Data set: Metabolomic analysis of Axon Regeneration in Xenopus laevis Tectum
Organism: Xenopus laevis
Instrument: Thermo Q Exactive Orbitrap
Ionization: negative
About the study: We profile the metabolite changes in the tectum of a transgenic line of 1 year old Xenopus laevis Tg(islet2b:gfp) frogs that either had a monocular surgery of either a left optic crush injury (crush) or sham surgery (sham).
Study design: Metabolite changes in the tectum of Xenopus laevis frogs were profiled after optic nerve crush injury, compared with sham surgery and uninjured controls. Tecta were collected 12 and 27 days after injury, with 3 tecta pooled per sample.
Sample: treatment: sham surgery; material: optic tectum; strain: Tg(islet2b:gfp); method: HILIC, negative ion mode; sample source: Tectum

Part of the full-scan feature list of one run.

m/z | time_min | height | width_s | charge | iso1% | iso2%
210.9313 | 11.63 | 1.2e4 | 4 | - | - | -
158.9902 | 11.63 | 1.2e4 | 13 | - | - | -
168.8355 | 11.63 | 1.2e4 | 6 | - | - | -
212.9788 | 11.63 | 1.2e4 | 16 | - | - | -
198.8080 | 11.63 | 1.1e4 | 13 | - | - | -
259.8164 | 11.63 | 1.0e4 | 5 | - | - | -
135.9700 | 11.63 | 9.7e3 | 7 | - | - | -
162.8346 | 11.63 | 8.4e3 | 5 | - | - | -
256.9195 | 11.63 | 8.0e3 | 6 | - | - | -
170.9435 | 11.63 | 7.7e3 | 9 | - | - | -
206.0125 | 11.63 | 7.6e3 | 9 | - | - | -
250.1117 | 11.63 | 7.5e3 | 9 | - | - | -
224.8032 | 11.63 | 7.3e3 | 7 | - | - | -
186.1031 | 11.63 | 7.1e3 | 16 | - | - | -
214.1346 | 11.63 | 6.9e3 | 16 | 1 | 17 | -
162.9021 | 11.63 | 6.7e3 | 9 | - | - | -
194.9882 | 11.63 | 6.7e3 | 14 | - | - | -
222.0801 | 11.63 | 6.3e3 | 8 | - | - | -
262.9763 | 11.63 | 5.5e3 | 6 | - | - | -
236.0959 | 11.63 | 5.3e3 | 12 | - | - | -
209.9338 | 11.63 | 5.1e3 | 5 | - | - | -
154.8977 | 11.63 | 4.9e3 | 5 | - | - | -
129.9748 | 11.63 | 4.6e3 | 18 | - | - | -
316.9482 | 11.63 | 4.5e3 | 7 | - | - | -
418.0812 | 11.63 | 4.4e3 | 12 | - | - | -
286.9122 | 11.63 | 4.4e3 | 5 | - | - | -
294.9824 | 11.63 | 4.4e3 | 8 | - | - | -
191.8546 | 11.63 | 4.4e3 | 5 | - | - | -
386.0749 | 11.63 | 4.3e3 | 12 | - | - | -
123.9010 | 11.63 | 4.1e3 | 7 | - | - | -
169.8732 | 11.63 | 4.0e3 | 4 | - | - | -
231.0708 | 11.63 | 3.8e3 | 12 | - | - | -
238.9317 | 11.63 | 3.8e3 | 13 | - | - | -
232.9146 | 11.63 | 3.8e3 | 6 | - | - | -
270.0655 | 11.63 | 3.8e3 | 10 | - | - | -
186.8636 | 11.63 | 3.7e3 | 17 | - | - | -
284.0810 | 11.63 | 3.7e3 | 12 | - | - | -
121.0033 | 11.63 | 3.5e3 | 10 | - | - | -
172.8313 | 11.63 | 3.5e3 | 8 | - | - | -
188.8607 | 11.63 | 3.4e3 | 6 | - | - | -
196.9466 | 11.63 | 3.4e3 | 13 | - | - | -
166.9236 | 11.63 | 3.3e3 | 6 | - | - | -
118.9297 | 11.63 | 3.1e3 | 22 | - | - | -
330.9639 | 11.63 | 3.1e3 | 22 | - | - | -
126.8800 | 11.63 | 3.1e3 | 12 | - | - | -
423.2075 | 11.63 | 3.0e3 | 8 | - | - | -
244.9854 | 11.65 | 1.2e4 | 16 | - | - | -
157.8703 | 11.65 | 1.0e4 | 7 | - | - | -
178.8798 | 11.65 | 6.7e3 | 7 | - | - | -
153.9913 | 11.65 | 3.5e3 | 12 | - | - | -
84.9499 | 11.68 | 4.3e4 | 7 | - | - | -
92.0058 | 11.68 | 2.5e4 | 3 | - | - | -
92.9268 | 11.68 | 1.1e4 | 3 | - | - | -
94.9893 | 11.68 | 1.0e4 | 3 | - | - | -
93.0067 | 11.68 | 8.7e3 | 4 | - | - | -
107.9927 | 11.68 | 8.6e3 | 6 | - | - | -
94.9239 | 11.68 | 5.8e3 | 4 | - | - | -
298.0966 | 11.68 | 4.4e3 | 17 | - | - | -
96.9864 | 11.68 | 3.6e3 | 8 | - | - | -
344.9793 | 11.70 | 7.5e3 | 14 | - | - | -
138.8592 | 11.70 | 5.4e3 | 4 | - | - | -
189.8575 | 11.74 | 2.3e4 | 4 | - | - | -
193.8151 | 11.74 | 2.3e4 | 10 | - | - | -
170.9435 | 11.74 | 5.0e3 | 7 | - | - | -
142.9089 | 11.74 | 4.0e3 | 10 | - | - | -
187.8605 | 11.75 | 4.1e4 | 7 | - | - | -
219.8550 | 11.75 | 1.6e4 | 8 | - | - | -
138.8592 | 11.75 | 5.1e3 | 4 | - | - | -
177.8441 | 11.75 | 4.0e3 | 13 | - | - | -
179.8412 | 11.75 | 4.0e3 | 15 | - | - | -
223.8492 | 11.75 | 3.7e3 | 8 | - | - | -
257.8193 | 11.77 | 5.6e4 | 6 | - | - | -
255.8222 | 11.77 | 5.1e4 | 6 | - | - | -
159.8444 | 11.77 | 2.4e4 | 6 | - | - | -
180.9724 | 11.77 | 1.7e4 | 8 | - | - | -
221.8521 | 11.77 | 1.7e4 | 6 | - | - | -
259.8164 | 11.77 | 1.6e4 | 6 | - | - | -
140.9118 | 11.77 | 1.1e4 | 6 | - | - | -
135.9700 | 11.77 | 1.0e4 | 5 | - | - | -
210.9313 | 11.77 | 1.0e4 | 5 | - | - | -
119.9459 | 11.77 | 9.0e3 | 6 | - | - | -
188.8970 | 11.77 | 7.2e3 | 9 | - | - | -
203.7987 | 11.77 | 4.7e3 | 14 | - | - | -
152.8829 | 11.77 | 3.8e3 | 6 | - | - | -
256.8221 | 11.77 | 3.3e3 | 12 | - | - | -
132.8668 | 11.86 | 3.9e4 | 4 | - | - | -
164.8357 | 11.86 | 2.7e4 | 7 | - | - | -
193.8151 | 11.89 | 3.4e4 | 7 | - | - | -
259.8165 | 11.89 | 3.1e4 | 6 | - | - | -
187.8605 | 11.89 | 3.0e4 | 7 | - | - | -
158.8459 | 11.89 | 3.0e4 | 6 | - | - | -
161.8416 | 11.89 | 2.0e4 | 4 | - | - | -
189.8576 | 11.89 | 1.8e4 | 3 | - | - | -
198.8080 | 11.89 | 1.6e4 | 7 | - | - | -
221.8522 | 11.89 | 1.6e4 | 6 | - | - | -
166.8324 | 11.89 | 1.5e4 | 7 | - | - | -
219.8551 | 11.89 | 1.4e4 | 7 | - | - | -
163.8387 | 11.89 | 1.4e4 | 6 | - | - | -
159.8444 | 11.89 | 1.1e4 | 6 | - | - | -
253.8269 | 11.89 | 6.1e3 | 8 | - | - | -
177.8441 | 11.89 | 5.0e3 | 4 | - | - | -
152.8829 | 11.89 | 4.2e3 | 8 | - | - | -
261.8135 | 11.89 | 3.8e3 | 5 | - | - | -
84.9499 | 11.95 | 6.6e4 | 9 | - | - | -
105.0182 | 11.95 | 3.4e4 | 4 | - | - | -
188.8970 | 11.95 | 2.1e4 | 10 | - | - | -
160.8428 | 11.95 | 1.8e4 | 3 | - | - | -
128.9586 | 11.95 | 1.6e4 | 7 | - | - | -
92.9268 | 11.95 | 1.0e4 | 4 | - | - | -
94.9239 | 11.95 | 7.1e3 | 4 | - | - | -
119.0339 | 11.95 | 5.1e3 | 4 | - | - | -
210.9313 | 11.95 | 4.6e3 | 9 | - | - | -
126.9349 | 11.95 | 4.1e3 | 13 | - | - | -
157.8714 | 11.95 | 3.6e3 | 15 | - | - | -
192.8911 | 11.95 | 3.4e3 | 8 | - | - | -
107.9927 | 12.01 | 7.0e3 | 12 | - | - | -
134.8639 | 12.03 | 6.1e4 | 6 | - | - | -
201.8017 | 12.03 | 6.0e4 | 6 | - | - | -
134.8649 | 12.03 | 3.7e4 | 8 | - | - | -
167.9310 | 12.03 | 2.0e4 | 5 | - | - | -
259.8165 | 12.03 | 1.9e4 | 7 | - | - | -
190.8941 | 12.03 | 1.9e4 | 5 | - | - | -
148.0065 | 12.03 | 1.7e4 | 5 | - | - | -
155.8733 | 12.03 | 1.6e4 | 5 | - | - | -
214.1347 | 12.03 | 1.4e4 | 6 | - | - | -
140.9118 | 12.03 | 1.4e4 | 3 | - | - | -
381.1605 | 12.03 | 1.4e4 | 7 | 1 | 22 | 35
200.1189 | 12.03 | 1.4e4 | 6 | 1 | 13 | -
186.1032 | 12.03 | 1.3e4 | 6 | 1 | 16 | -
198.8080 | 12.03 | 1.3e4 | 7 | - | - | -
136.8610 | 12.03 | 1.2e4 | 7 | - | - | -
196.8110 | 12.03 | 1.1e4 | 7 | - | - | -
119.9459 | 12.03 | 9.2e3 | 6 | - | - | -
168.9119 | 12.03 | 8.1e3 | 5 | - | - | -
256.9196 | 12.03 | 8.1e3 | 4 | - | - | -
240.0047 | 12.03 | 7.6e3 | 4 | - | - | -
173.0844 | 12.03 | 7.1e3 | 5 | - | - | -
298.0967 | 12.03 | 6.4e3 | 6 | - | - | -
242.0018 | 12.03 | 5.6e3 | 4 | - | - | -
169.9281 | 12.03 | 5.6e3 | 5 | - | - | -
211.9731 | 12.03 | 5.5e3 | 4 | - | - | -
206.0125 | 12.03 | 5.4e3 | 7 | - | - | -
228.9940 | 12.03 | 5.2e3 | 16 | - | - | -
146.9651 | 12.03 | 5.1e3 | 6 | - | - | -
230.0072 | 12.03 | 5.0e3 | 4 | - | - | -
182.0220 | 12.03 | 5.0e3 | 5 | - | - | -
284.0811 | 12.03 | 4.5e3 | 7 | - | - | -
256.8220 | 12.03 | 4.4e3 | 19 | - | - | -
213.9702 | 12.03 | 4.3e3 | 4 | - | - | -
270.0655 | 12.03 | 4.2e3 | 6 | - | - | -
167.8360 | 12.03 | 4.1e3 | 5 | - | - | -
182.9880 | 12.03 | 3.9e3 | 6 | - | - | -
164.8992 | 12.03 | 3.8e3 | 4 | - | - | -
236.0959 | 12.03 | 3.8e3 | 5 | - | - | -
222.0801 | 12.03 | 3.5e3 | 6 | - | - | -
150.8858 | 12.03 | 3.5e3 | 5 | - | - | -
257.0468 | 12.03 | 3.3e3 | 4 | - | - | -
145.9489 | 12.03 | 3.1e3 | 4 | - | - | -
166.9148 | 12.05 | 1.5e4 | 4 | - | - | -
180.9724 | 12.05 | 1.2e4 | 5 | - | - | -
142.9089 | 12.05 | 1.0e4 | 5 | - | - | -
248.9606 | 12.05 | 8.9e3 | 6 | - | - | -
250.1118 | 12.05 | 5.3e3 | 6 | - | - | -
123.9010 | 12.05 | 5.2e3 | 4 | - | - | -
231.0709 | 12.05 | 5.1e3 | 6 | - | - | -
203.7987 | 12.05 | 4.7e3 | 10 | - | - | -
150.9407 | 12.05 | 4.4e3 | 6 | - | - | -
177.8442 | 12.05 | 4.3e3 | 8 | - | - | -
258.8192 | 12.05 | 4.0e3 | 6 | - | - | -
116.9275 | 12.05 | 3.8e3 | 5 | - | - | -
253.8270 | 12.05 | 3.6e3 | 9 | - | - | -
169.8329 | 12.05 | 3.5e3 | 6 | - | - | -
179.8412 | 12.05 | 3.5e3 | 7 | - | - | -
316.9482 | 12.05 | 3.3e3 | 9 | - | - | -
261.8133 | 12.05 | 3.3e3 | 7 | - | - | -
121.9430 | 12.05 | 3.2e3 | 7 | - | - | -
144.9909 | 12.07 | 3.0e3 | 37 | - | - | -
187.8605 | 12.08 | 3.9e4 | 7 | - | - | -
92.0058 | 12.08 | 3.3e4 | 4 | - | - | -
158.8459 | 12.08 | 2.9e4 | 5 | - | - | -
219.8551 | 12.08 | 2.8e4 | 6 | - | - | -
128.9586 | 12.08 | 2.6e4 | 5 | - | - | -
221.8522 | 12.08 | 2.2e4 | 6 | - | - | -
189.8575 | 12.08 | 2.1e4 | 6 | - | - | -
102.9557 | 12.08 | 1.8e4 | 4 | - | - | -
166.8324 | 12.08 | 1.6e4 | 7 | - | - | -
92.9268 | 12.08 | 1.6e4 | 4 | - | - | -
119.0339 | 12.08 | 1.4e4 | 4 | - | - | -
94.9893 | 12.08 | 1.2e4 | 5 | - | - | -
93.0067 | 12.08 | 1.2e4 | 4 | - | - | -
94.9239 | 12.08 | 1.0e4 | 4 | - | - | -
127.0003 | 12.08 | 9.6e3 | 7 | - | - | -
223.8493 | 12.08 | 7.6e3 | 6 | - | - | -
200.8051 | 12.08 | 7.4e3 | 7 | - | - | -
89.0232 | 12.08 | 5.0e3 | 12 | - | - | -
84.9499 | 12.17 | 5.1e4 | 8 | - | - | -
128.9586 | 12.17 | 2.4e4 | 4 | - | - | -
102.9557 | 12.17 | 2.1e4 | 5 | - | - | -
94.9894 | 12.17 | 8.2e3 | 4 | - | - | -
190.9279 | 12.22 | 9.4e3 | 3 | - | - | -
248.9605 | 12.22 | 7.1e3 | 4 | - | - | -
189.8575 | 12.24 | 3.1e4 | 3 | - | - | -
193.8151 | 12.24 | 2.9e4 | 6 | - | - | -
136.8621 | 12.24 | 2.6e4 | 4 | - | - | -
198.8079 | 12.24 | 1.3e4 | 5 | - | - | -
129.9748 | 12.24 | 5.4e3 | 19 | - | - | -
68.9944 | 12.24 | 3.6e3 | 10 | - | - | -
439.6845 | 12.26 | 5.6e3 | 9 | - | - | -
157.8717 | 12.26 | 4.0e3 | 7 | - | - | -
286.0812 | 12.29 | 2.4e4 | 7 | - | - | -
92.9268 | 12.29 | 1.5e4 | 8 | - | - | -
189.9310 | 12.29 | 9.7e3 | 6 | - | - | -
94.9893 | 12.29 | 7.9e3 | 12 | - | - | -
94.9239 | 12.29 | 7.5e3 | 9 | - | - | -
137.0082 | 12.29 | 6.7e3 | 9 | - | - | -
142.9089 | 12.29 | 5.5e3 | 10 | - | - | -
130.9556 | 12.29 | 4.6e3 | 9 | - | - | -
330.9639 | 12.29 | 4.2e3 | 8 | - | - | -
236.0959 | 12.29 | 4.0e3 | 12 | - | - | -
172.9406 | 12.29 | 3.7e3 | 20 | - | - | -
231.9316 | 12.29 | 3.5e3 | 9 | - | - | -
158.8459 | 12.31 | 6.2e4 | 5 | - | - | -
134.8651 | 12.31 | 4.9e4 | 6 | - | - | -
205.8393 | 12.31 | 4.1e4 | 4 | - | - | -
207.8364 | 12.31 | 3.6e4 | 8 | - | - | -
136.8621 | 12.31 | 3.5e4 | 3 | - | - | -
128.9586 | 12.31 | 3.3e4 | 4 | - | - | -
166.8324 | 12.31 | 3.1e4 | 4 | - | - | -
219.8551 | 12.31 | 3.0e4 | 4 | - | - | -
161.8416 | 12.31 | 3.0e4 | 4 | - | - | -
221.8522 | 12.31 | 3.0e4 | 4 | - | - | -
180.9725 | 12.31 | 2.9e4 | 4 | - | - | -
170.8701 | 12.31 | 2.2e4 | 7 | - | - | -
259.8164 | 12.31 | 2.1e4 | 7 | - | - | -
190.9279 | 12.31 | 1.8e4 | 7 | - | - | -
174.9554 | 12.31 | 1.8e4 | 4 | - | - | -
172.8672 | 12.31 | 1.6e4 | 9 | - | - | -
127.0003 | 12.31 | 1.6e4 | 4 | - | - | -
119.0339 | 12.31 | 1.5e4 | 8 | - | - | -
381.1604 | 12.31 | 1.4e4 | 12 | 1 | 23 | 34
209.8334 | 12.31 | 1.4e4 | 4 | - | - | -
158.9903 | 12.31 | 1.4e4 | 50 | - | - | -
248.9606 | 12.31 | 1.3e4 | 5 | - | - | -
180.8990 | 12.31 | 1.3e4 | 9 | - | - | -
188.9712 | 12.31 | 1.2e4 | 7 | - | - | -
214.1347 | 12.31 | 1.2e4 | 8 | 1 | 19 | -
204.9437 | 12.31 | 1.2e4 | 10 | - | - | -
159.8444 | 12.31 | 1.2e4 | 10 | - | - | -
200.1189 | 12.31 | 1.1e4 | 7 | 1 | 13 | -
148.0065 | 12.31 | 1.1e4 | 10 | - | - | -
155.8733 | 12.31 | 9.6e3 | 8 | - | - | -
135.9700 | 12.31 | 9.4e3 | 4 | - | - | -
223.8493 | 12.31 | 8.8e3 | 7 | - | - | -
170.9435 | 12.31 | 8.0e3 | 7 | - | - | -
194.9882 | 12.31 | 7.9e3 | 7 | - | - | -
184.8859 | 12.31 | 7.8e3 | 9 | - | - | -
164.9265 | 12.31 | 7.6e3 | 7 | - | - | -
191.8546 | 12.31 | 7.6e3 | 7 | - | - | -
206.9442 | 12.31 | 6.8e3 | 7 | - | - | -
119.9459 | 12.31 | 6.7e3 | 12 | - | - | -
194.9149 | 12.31 | 6.4e3 | 7 | - | - | -
173.0844 | 12.31 | 6.4e3 | 7 | - | - | -
105.9593 | 12.31 | 6.3e3 | 7 | - | - | -
228.9940 | 12.31 | 6.2e3 | 14 | - | - | -
167.9310 | 12.31 | 6.1e3 | 13 | - | - | -
185.8651 | 12.31 | 6.0e3 | 8 | - | - | -
150.9407 | 12.31 | 6.0e3 | 6 | - | - | -
179.9022 | 12.31 | 6.0e3 | 7 | - | - | -
203.9468 | 12.31 | 6.0e3 | 10 | - | - | -
262.9764 | 12.31 | 5.8e3 | 4 | - | - | -
196.9466 | 12.31 | 5.7e3 | 10 | - | - | -
169.8732 | 12.31 | 5.7e3 | 9 | - | - | -
316.9482 | 12.31 | 5.6e3 | 4 | - | - | -
298.0966 | 12.31 | 5.6e3 | 7 | - | - | -
177.8442 | 12.31 | 5.5e3 | 10 | - | - | -
138.8592 | 12.31 | 5.5e3 | 7 | - | - | -
118.9297 | 12.31 | 5.4e3 | 10 | - | - | -
186.8830 | 12.31 | 5.2e3 | 13 | - | - | -
192.9284 | 12.31 | 5.0e3 | 8 | - | - | -
250.1118 | 12.31 | 4.9e3 | 7 | - | - | -
88.0028 | 12.31 | 4.6e3 | 9 | - | - | -
264.9346 | 12.31 | 4.6e3 | 13 | - | - | -
159.8779 | 12.31 | 4.6e3 | 8 | - | - | -
222.0802 | 12.31 | 4.5e3 | 14 | - | - | -
89.0232 | 12.31 | 4.2e3 | 9 | - | - | -
182.0220 | 12.31 | 4.0e3 | 9 | - | - | -
171.8703 | 12.31 | 4.0e3 | 10 | - | - | -
126.8800 | 12.31 | 3.8e3 | 15 | - | - | -
116.9275 | 12.31 | 3.8e3 | 9 | - | - | -
135.0749 | 12.31 | 3.7e3 | 13 | - | - | -
258.9162 | 12.31 | 3.7e3 | 12 | - | - | -
203.8440 | 12.31 | 3.4e3 | 9 | - | - | -
238.9317 | 12.31 | 3.3e3 | 16 | - | - | -
242.9435 | 12.31 | 3.3e3 | 13 | - | - | -
256.9593 | 12.31 | 3.3e3 | 16 | - | - | -
146.9651 | 12.31 | 3.3e3 | 13 | - | - | -
80.9731 | 12.31 | 3.3e3 | 10 | - | - | -
182.8961 | 12.31 | 3.2e3 | 13 | - | - | -
305.9635 | 12.31 | 3.2e3 | 9 | - | - | -
157.8622 | 12.31 | 3.2e3 | 12 | - | - | -
272.9320 | 12.31 | 3.1e3 | 6 | - | - | -
157.8702 | 12.31 | 3.1e3 | 8 | - | - | -
421.2271 | 12.31 | 3.1e3 | 17 | - | - | -
136.8609 | 12.33 | 1.2e4 | 7 | - | - | -
160.8378 | 12.33 | 8.6e3 | 10 | - | - | -
140.9118 | 12.33 | 8.4e3 | 7 | - | - | -
284.0811 | 12.33 | 4.7e3 | 9 | - | - | -
256.8221 | 12.33 | 4.4e3 | 9 | - | - | -
258.8192 | 12.33 | 4.1e3 | 9 | - | - | -
182.8995 | 12.33 | 3.3e3 | 9 | - | - | -
246.1249 | 12.33 | 3.2e3 | 9 | - | - | -
154.8977 | 12.33 | 3.0e3 | 15 | - | - | -
253.8269 | 12.36 | 4.5e3 | 9 | - | - | -
270.0654 | 12.36 | 4.3e3 | 17 | - | - | -
134.8628 | 12.36 | 3.2e3 | 7 | - | - | -
92.0058 | 12.38 | 3.5e4 | 4 | - | - | -
82.9707 | 12.38 | 3.2e4 | 4 | - | - | -
173.0844 | 12.38 | 4.5e3 | 4 | - | - | -
105.0174 | 12.38 | 4.3e3 | 9 | - | - | -
128.9320 | 12.38 | 3.1e3 | 16 | - | - | -
134.8640 | 12.47 | 5.9e4 | 3 | - | - | -
248.9606 | 12.47 | 1.3e4 | 5 | - | - | -
179.8413 | 12.47 | 5.3e3 | 7 | - | - | -
138.8592 | 12.47 | 4.9e3 | 5 | - | - | -
235.0837 | 12.49 | 6.0e4 | 4 | - | - | -
255.8223 | 12.49 | 5.7e4 | 4 | - | - | -
257.8194 | 12.49 | 5.3e4 | 4 | - | - | -
218.0933 | 12.49 | 5.3e4 | 5 | 1 | 13 | -
187.8605 | 12.49 | 4.5e4 | 4 | - | - | -
134.8646 | 12.49 | 4.0e4 | 5 | - | - | -
258.0468 | 12.49 | 3.7e4 | 4 | - | - | -
221.8523 | 12.49 | 3.3e4 | 4 | - | - | -
158.8460 | 12.49 | 3.3e4 | 4 | - | - | -
219.8551 | 12.49 | 3.2e4 | 4 | - | - | -
207.8364 | 12.49 | 3.1e4 | 5 | - | - | -
193.8152 | 12.49 | 2.9e4 | 4 | - | - | -
128.9586 | 12.49 | 2.8e4 | 4 | - | - | -
189.8576 | 12.49 | 2.6e4 | 4 | - | - | -
180.9725 | 12.49 | 2.3e4 | 4 | - | - | -
136.8622 | 12.49 | 2.2e4 | 4 | - | - | -
259.8165 | 12.49 | 2.0e4 | 4 | - | - | -
161.8417 | 12.49 | 1.8e4 | 4 | - | - | -
166.8325 | 12.49 | 1.7e4 | 4 | - | - | -
127.0003 | 12.49 | 1.5e4 | 5 | - | - | -
209.0678 | 12.49 | 1.4e4 | 5 | - | - | -
223.8493 | 12.49 | 1.1e4 | 5 | - | - | -
136.8610 | 12.49 | 1.1e4 | 4 | - | - | -
170.8702 | 12.49 | 9.7e3 | 4 | - | - | -
188.8970 | 12.49 | 6.2e3 | 21 | - | - | -
180.8991 | 12.49 | 5.7e3 | 4 | - | - | -
203.7987 | 12.49 | 4.8e3 | 5 | - | - | -
118.9297 | 12.49 | 4.4e3 | 5 | - | - | -
206.9443 | 12.49 | 4.3e3 | 4 | - | - | -
169.8733 | 12.49 | 3.9e3 | 5 | - | - | -
232.1092 | 12.49 | 3.0e3 | 5 | - | - | -
119.0339 | 12.50 | 2.1e4 | 4 | - | - | -
102.9557 | 12.50 | 2.0e4 | 4 | - | - | -
94.9894 | 12.50 | 1.4e4 | 4 | - | - | -
93.0067 | 12.50 | 1.4e4 | 4 | - | - | -
107.9928 | 12.50 | 1.4e4 | 4 | - | - | -
92.9268 | 12.50 | 1.3e4 | 4 | - | - | -
94.9239 | 12.50 | 6.3e3 | 4 | - | - | -
194.9883 | 12.50 | 5.9e3 | 5 | - | - | -
96.9864 | 12.50 | 5.4e3 | 8 | - | - | -
88.0028 | 12.50 | 4.2e3 | 5 | - | - | -
130.9557 | 12.50 | 4.0e3 | 4 | - | - | -
132.8669 | 12.59 | 4.5e4 | 7 | - | - | -
84.9500 | 12.59 | 4.4e4 | 4 | - | - | -
134.8639 | 12.59 | 3.0e4 | 8 | - | - | -
82.9707 | 12.59 | 2.8e4 | 4 | - | - | -
205.8393 | 12.59 | 2.7e4 | 9 | - | - | -
92.0058 | 12.59 | 2.5e4 | 4 | - | - | -
207.8364 | 12.59 | 2.4e4 | 14 | - | - | -
187.8605 | 12.59 | 1.6e4 | 8 | - | - | -
128.9586 | 12.59 | 1.6e4 | 10 | - | - | -
158.8459 | 12.59 | 1.3e4 | 4 | - | - | -
161.8416 | 12.59 | 1.2e4 | 4 | - | - | -
189.8576 | 12.59 | 1.1e4 | 4 | - | - | -
166.8325 | 12.59 | 9.7e3 | 4 | - | - | -
127.0003 | 12.59 | 9.4e3 | 4 | - | - | -
93.0067 | 12.59 | 8.6e3 | 4 | - | - | -
223.8493 | 12.59 | 8.0e3 | 14 | - | - | -
136.8610 | 12.59 | 6.2e3 | 7 | - | - | -
257.8194 | 12.64 | 5.3e4 | 7 | - | - | -
255.8223 | 12.64 | 5.2e4 | 13 | - | - | -
134.8651 | 12.64 | 1.8e4 | 10 | - | - | -
158.8459 | 12.64 | 1.3e4 | 4 | - | - | -
159.8444 | 12.64 | 6.9e3 | 8 | - | - | -
82.9706 | 12.68 | 2.4e4 | 4 | - | - | -
102.9557 | 12.68 | 1.0e4 | 4 | - | - | -
105.0182 | 12.75 | 6.0e4 | 4 | - | - | -
257.8193 | 12.75 | 3.8e4 | 4 | - | - | -
82.9707 | 12.75 | 3.0e4 | 4 | - | - | -
193.8151 | 12.75 | 2.3e4 | 4 | - | - | -
198.8080 | 12.75 | 1.2e4 | 13 | - | - | -
92.9268 | 12.75 | 1.1e4 | 4 | - | - | -
196.8109 | 12.75 | 1.1e4 | 4 | - | - | -
164.8354 | 12.82 | 5.1e4 | 5 | - | - | -
134.8639 | 12.82 | 3.0e4 | 4 | - | - | -
180.9724 | 12.82 | 1.5e4 | 8 | - | - | -
